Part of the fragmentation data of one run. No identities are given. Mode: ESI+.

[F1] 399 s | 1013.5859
S [above 50% of base peak]	311.102 339.135 357.145
M [10-50%]	162.057 194.084 253.137 269.133 270.138 279.112 281.128 297.123 299.144 312.110 340.144 377.102 629.221 661.252 671.235 672.248 703.260 704.280
W [below 10%]	83.086 164.072 223.126 251.121 254.142 267.117 283.112 285.127 298.131 311.071 313.158 331.096 341.155 358.155 397.107

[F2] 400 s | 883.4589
S [above 50% of base peak]	605.236 883.461
M [10-50%]	270.985 323.196 329.027 606.242
W [below 10%]	198.968 286.984 289.002 330.035 607.254

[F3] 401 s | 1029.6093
S [above 50% of base peak]	253.101 281.128
M [10-50%]	162.055 253.137 282.132 299.138
W [below 10%]	194.084 225.106 254.104 254.138 281.100 297.128 300.146 641.269

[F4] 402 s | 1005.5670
S [above 50% of base peak]	937.586 938.592
M [10-50%]	95.086 659.370 681.355 939.611
W [below 10%]	89.001 91.929 97.029 347.101 400.483 455.667 460.870 519.298 624.025 624.782 682.354 907.743

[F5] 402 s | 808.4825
S [above 50% of base peak]	530.189
M [10-50%]	498.163 531.192 808.476
W [below 10%]	87.045 89.060 102.068 117.092 124.082 133.087 146.095 175.135 362.130 454.180 470.166 499.167 530.115 532.207

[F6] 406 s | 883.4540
S [above 50% of base peak]	605.236 883.461
M [10-50%]	270.986 323.195 329.028 606.238 776.536
W [below 10%]	81.071 89.060 95.086 102.068 117.092 198.967 228.978 286.983 288.999 330.033 447.352 519.297 534.265 607.251 775.553

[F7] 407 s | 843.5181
S [above 50% of base peak]	775.533 776.535
M [10-50%]	497.309 519.291 777.542
W [below 10%]	81.071 95.087 117.092 520.305

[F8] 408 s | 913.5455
S [above 50% of base peak]	603.221
M [10-50%]	309.120 335.106 349.116 559.230 604.225 635.247 636.253 913.558
W [below 10%]	117.092 310.129 311.116 336.108 468.161 560.247 605.238 634.249

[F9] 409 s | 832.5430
S [above 50% of base peak]	764.566 765.567
M [10-50%]	117.092 494.201 522.187 554.223 766.586
W [below 10%]	80.055 81.070 87.045 89.060 95.086 102.068 107.087 109.102 119.087 121.102 124.081 133.087 151.076 159.119 190.121 421.207 523.199

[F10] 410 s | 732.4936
S [above 50% of base peak]	421.199
M [10-50%]	360.171 361.177 362.186 403.189 420.191 422.204 423.215
W [below 10%]	80.055 87.045 89.060 102.068 117.092 346.159 348.173 375.194 376.201 377.214 388.174 402.188 404.196 405.212 406.184 699.511

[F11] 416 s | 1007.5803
S [above 50% of base peak]	939.601 940.605
M [10-50%]	659.373 683.377 941.617
W [below 10%]	95.086 97.029 102.068 318.166 405.143 406.194 421.137 497.314 521.315 576.073 639.246 684.373 913.906

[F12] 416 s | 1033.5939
S [above 50% of base peak]	965.618 966.618
M [10-50%]	681.343 967.641
W [below 10%]	81.071 97.029 101.072 347.098 405.143 421.138 519.300 682.358 687.402 691.252 724.273

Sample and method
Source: Zea mays with Bacillus subtilis
MS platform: Q-Exactive
Preparation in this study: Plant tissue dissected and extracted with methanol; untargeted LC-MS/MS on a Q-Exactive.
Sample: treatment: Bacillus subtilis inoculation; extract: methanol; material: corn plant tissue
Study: Corn-Bacillus Interaction V
